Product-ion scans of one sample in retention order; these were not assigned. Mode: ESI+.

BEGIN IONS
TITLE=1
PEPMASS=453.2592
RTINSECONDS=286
134.0665 559
171.1239 618
227.1302 690
248.9805 606
252.1401 714
276.0205 606
319.1242 559
319.2344 559
333.1144 571
335.6764 749
354.1436 535
394.2309 654
431.7485 535
437.2449 725
444.7423 559
451.2158 654
451.2269 999
451.2670 856
END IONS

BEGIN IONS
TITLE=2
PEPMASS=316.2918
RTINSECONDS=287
111.0785 303
149.0930 454
186.9207 416
213.1304 273
233.1926 318
249.1061 371
250.2578 363
251.0952 318
251.2371 265
261.1913 295
269.2776 378
271.9589 250
279.1937 439
280.2589 999
281.2709 416
298.2791 401
301.1746 394
313.7645 371
END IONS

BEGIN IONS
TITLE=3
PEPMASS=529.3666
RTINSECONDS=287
103.8486 649
154.0025 683
161.0937 749
167.0713 683
193.1232 716
207.1014 733
217.1117 649
249.1375 683
259.1498 832
267.1111 782
307.1896 749
315.1196 999
316.1484 766
319.2451 666
338.2409 666
375.6774 649
379.0136 733
495.3212 899
END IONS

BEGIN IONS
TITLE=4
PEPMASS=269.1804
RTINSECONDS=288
109.0617 400
121.0633 411
128.9501 458
143.0705 376
158.9589 552
161.1317 611
181.0900 388
209.0911 552
209.1170 458
217.1969 388
219.0751 599
223.1276 999
224.1350 588
231.0249 494
250.1061 447
253.1810 564
267.1520 470
267.1921 529
END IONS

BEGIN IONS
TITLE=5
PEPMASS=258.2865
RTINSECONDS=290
93.9444 789
101.0628 718
113.0631 666
136.9600 683
151.9497 473
159.1396 666
167.1125 718
171.1057 999
201.0857 753
205.0674 491
210.1023 753
212.1090 771
214.1223 876
224.1111 841
241.1951 631
256.2592 753
END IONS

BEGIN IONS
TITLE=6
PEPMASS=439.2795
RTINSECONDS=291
109.1031 629
121.1004 510
123.0441 459
128.9635 449
149.0978 369
161.0936 369
214.2270 589
227.1271 849
275.2043 379
311.0488 379
338.7021 449
357.1834 679
370.1815 520
379.0019 549
428.2076 410
436.2300 379
437.2203 649
437.2559 999
END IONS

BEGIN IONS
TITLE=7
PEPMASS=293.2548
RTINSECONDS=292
91.0163 326
105.0710 386
110.0656 336
160.1313 999
161.1315 564
162.9174 455
176.0241 564
177.1242 396
185.0670 415
187.0676 396
229.1139 485
229.1983 376
259.1978 376
273.1844 366
274.2149 475
275.1450 455
291.1640 870
291.1945 396
END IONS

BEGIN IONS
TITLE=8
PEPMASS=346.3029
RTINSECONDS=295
174.1360 236
175.1091 321
192.0406 224
193.0485 321
205.1870 315
227.2006 999
229.1953 236
255.9973 206
291.9626 309
300.1187 273
305.1281 212
317.1896 345
325.6632 327
327.1949 273
328.2325 212
344.1777 206
344.2035 248
344.3089 279
END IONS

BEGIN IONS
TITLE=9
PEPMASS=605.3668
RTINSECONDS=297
111.0786 474
126.9154 484
150.0668 525
151.1145 474
205.9863 535
227.1298 515
228.2596 484
277.1429 484
317.1865 817
383.2022 545
390.9979 575
397.2362 575
410.2398 525
427.2453 504
460.2406 515
569.3450 535
603.3321 999
603.3864 606
END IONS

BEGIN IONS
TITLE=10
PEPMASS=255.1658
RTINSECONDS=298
109.0660 242
119.0899 228
135.1173 233
136.1254 228
149.1347 267
160.0349 228
163.1111 262
171.1425 301
181.1292 233
209.1208 999
210.1217 228
210.1863 252
211.1160 184
224.1413 170
227.1274 805
228.1366 209
253.1086 175
253.1434 427
END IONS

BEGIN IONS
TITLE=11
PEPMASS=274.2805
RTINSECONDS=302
97.1021 251
135.1218 271
141.1065 315
157.0280 231
173.0927 236
192.0906 221
193.9985 226
205.0962 231
211.2146 217
226.2560 226
238.2542 226
239.1937 256
249.9617 300
253.2130 246
256.2639 999
257.2683 453
264.8324 285
272.2975 256
END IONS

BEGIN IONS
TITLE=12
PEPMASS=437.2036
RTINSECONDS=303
100.0352 458
142.0798 635
145.8981 520
187.1361 385
243.1279 406
249.1066 385
267.1563 458
284.1642 395
289.2186 375
336.1877 406
336.7535 354
337.2065 603
351.1843 656
353.2609 354
358.2457 385
410.1674 427
435.2202 958
435.2662 999
END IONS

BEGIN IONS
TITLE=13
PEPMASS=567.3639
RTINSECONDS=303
107.0881 314
124.0796 442
144.0770 314
173.1189 321
179.0766 321
236.1532 493
247.0381 371
294.2288 314
305.1704 328
327.1452 335
393.7378 307
448.2376 300
454.2151 314
489.1495 400
531.3431 307
565.1883 307
565.3159 999
565.3609 678
END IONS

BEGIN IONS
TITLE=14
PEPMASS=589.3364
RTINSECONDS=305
97.1228 398
139.0761 377
157.0922 377
171.1035 524
227.0556 440
227.1279 943
383.2006 636
384.2073 363
393.2242 356
401.2152 524
403.2563 384
415.2280 999
417.2170 356
518.7484 391
553.3142 419
571.3062 685
572.3201 503
587.3257 566
END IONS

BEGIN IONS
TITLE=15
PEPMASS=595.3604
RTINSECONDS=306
80.9256 624
111.0787 694
131.1038 610
193.0516 957
210.1343 804
228.1665 624
253.0578 638
279.1677 638
283.0883 624
299.1857 624
319.0537 610
330.8524 666
337.1736 694
505.1545 652
539.2168 749
557.3430 638
574.8335 860
593.3281 999
END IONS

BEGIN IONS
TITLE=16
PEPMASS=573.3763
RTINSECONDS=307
113.9622 275
215.1460 285
227.1237 306
230.7802 311
245.1297 449
289.1645 275
388.2130 275
399.2380 999
400.2248 245
465.9968 301
483.3131 290
513.2603 265
517.1179 265
520.8037 255
528.0271 270
555.3604 387
570.3286 438
571.2842 428
END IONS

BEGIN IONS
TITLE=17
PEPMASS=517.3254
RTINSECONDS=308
109.0659 632
184.0670 793
196.1024 808
206.9500 764
225.1554 632
228.1274 632
256.1029 720
256.8455 999
263.1768 646
309.0661 632
458.2363 720
471.0971 735
471.7194 690
476.0472 646
489.2199 632
500.3041 646
501.3062 897
515.3019 823
END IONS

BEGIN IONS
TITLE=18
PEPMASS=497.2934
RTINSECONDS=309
110.8837 697
227.1245 904
239.1678 872
242.0553 999
273.1454 745
284.1541 697
295.2059 777
296.2908 888
311.1828 872
353.2010 777
370.1555 888
437.2123 713
467.1745 872
479.2919 983
481.2676 983
494.3216 729
494.3933 777
495.2246 904
END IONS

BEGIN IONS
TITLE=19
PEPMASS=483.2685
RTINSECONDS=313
107.0963 641
125.0926 596
140.9127 596
166.0827 596
167.1102 566
168.1099 552
179.0393 671
224.1383 522
281.2130 566
282.2820 641
336.6841 999
402.1980 596
447.2354 820
450.7101 626
463.2985 746
465.1895 596
469.3451 760
481.2663 671
END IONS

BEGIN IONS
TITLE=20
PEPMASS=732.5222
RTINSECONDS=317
116.0667 263
125.0592 198
145.1060 170
224.1384 190
231.1554 198
232.1367 170
274.7101 174
300.2815 174
318.2993 999
325.0681 178
437.1988 174
464.2973 243
468.3241 186
556.6904 178
565.3854 186
647.1387 174
715.4403 190
730.4226 186
END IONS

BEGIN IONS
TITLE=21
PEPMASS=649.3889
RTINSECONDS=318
107.0840 521
144.0579 424
193.1126 389
227.1607 451
304.2083 504
307.1868 407
319.3312 548
339.2783 504
401.1811 451
407.2307 433
428.1511 433
446.9116 460
449.2328 407
491.3089 460
515.3502 477
616.3286 433
647.3395 999
649.3859 583
END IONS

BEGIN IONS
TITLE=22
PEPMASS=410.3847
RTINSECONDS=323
97.0660 769
109.1034 753
122.9693 983
145.1060 676
207.0790 784
209.0856 615
228.1636 707
229.0813 661
230.0824 799
338.3245 753
339.3515 661
343.1418 691
349.3519 676
370.1480 860
371.1710 691
372.2300 769
377.3271 999
392.7829 645
END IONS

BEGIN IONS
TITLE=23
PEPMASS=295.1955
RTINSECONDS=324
119.0834 726
121.1029 681
133.0548 590
159.1173 443
160.1360 477
163.1439 511
174.1312 522
206.1321 670
211.1742 466
229.0844 488
245.0712 556
257.2444 511
260.2472 397
278.2242 670
279.1245 488
279.7899 397
293.2116 488
293.2505 999
END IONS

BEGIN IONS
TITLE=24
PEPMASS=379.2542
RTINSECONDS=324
148.9913 472
155.0889 680
176.9419 494
241.0750 483
247.1005 505
250.1631 494
267.1662 527
271.9332 483
271.9759 483
278.9649 516
295.2197 582
301.2202 626
319.2280 538
342.7253 615
370.7188 582
371.2017 680
377.1918 494
377.2298 999
END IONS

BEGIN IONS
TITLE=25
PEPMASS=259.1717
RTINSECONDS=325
111.0410 307
137.1303 292
147.1195 392
164.0731 407
183.0910 323
184.0752 223
185.0512 415
197.0512 246
198.1114 254
211.9819 353
241.2450 353
242.1546 315
255.9725 438
257.0945 261
259.1682 999
END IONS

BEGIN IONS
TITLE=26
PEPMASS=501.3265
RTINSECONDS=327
169.0894 380
180.1115 347
199.1127 339
203.1175 503
225.0511 479
257.0371 405
271.1201 528
288.0456 396
305.2124 380
307.2009 413
328.3055 371
337.1004 355
357.7226 396
359.2184 380
375.2118 347
448.2928 355
453.3337 396
501.3246 999
END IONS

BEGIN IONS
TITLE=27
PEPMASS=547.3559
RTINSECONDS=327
109.1076 168
197.0513 176
264.1659 161
347.2165 168
357.1996 201
403.1967 183
415.2395 190
417.1945 161
448.9419 176
457.2404 168
490.7578 187
495.3403 176
517.6887 168
527.1910 168
531.7703 161
545.3391 168
545.6643 168
547.3594 999
END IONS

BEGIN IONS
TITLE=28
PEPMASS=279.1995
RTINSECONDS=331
90.9975 68
99.0821 520
117.0377 588
135.0825 794
135.1035 698
140.9812 547
146.9697 178
153.0927 616
153.1248 712
155.1458 766
165.1687 575
197.0511 465
202.8508 82
219.2108 410
232.9286 602
245.2247 999
277.1727 150
END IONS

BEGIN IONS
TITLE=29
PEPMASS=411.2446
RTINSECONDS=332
100.0830 166
119.0902 199
133.1029 170
187.1170 214
211.0960 188
237.1451 184
265.1465 155
337.2101 218
358.2531 243
366.3594 199
372.6907 173
374.0019 177
379.3824 188
381.2686 166
393.3469 159
409.1983 999
409.2690 188
409.3189 177
END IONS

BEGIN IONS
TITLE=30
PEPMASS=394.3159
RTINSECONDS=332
107.0510 342
110.0721 999
117.0700 342
142.9302 356
150.0254 342
156.0718 335
183.1070 370
196.1526 405
260.0416 370
267.1140 356
337.3270 349
337.9304 328
341.2604 321
342.6920 328
352.1508 440
353.1523 363
376.2993 335
392.2524 412
END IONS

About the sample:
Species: Homo sapiens
MS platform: maXis
Study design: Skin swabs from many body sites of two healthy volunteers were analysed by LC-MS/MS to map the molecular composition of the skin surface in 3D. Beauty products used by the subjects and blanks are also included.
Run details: clinical group: healthy; extract: ethanol-water (1:1); method: electrospray ionization (positive), C18 reverse phase, maXis Impact; material: skin swab
Data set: 3D molecular analysis of skin surface -man -Woman. MS/MS Data
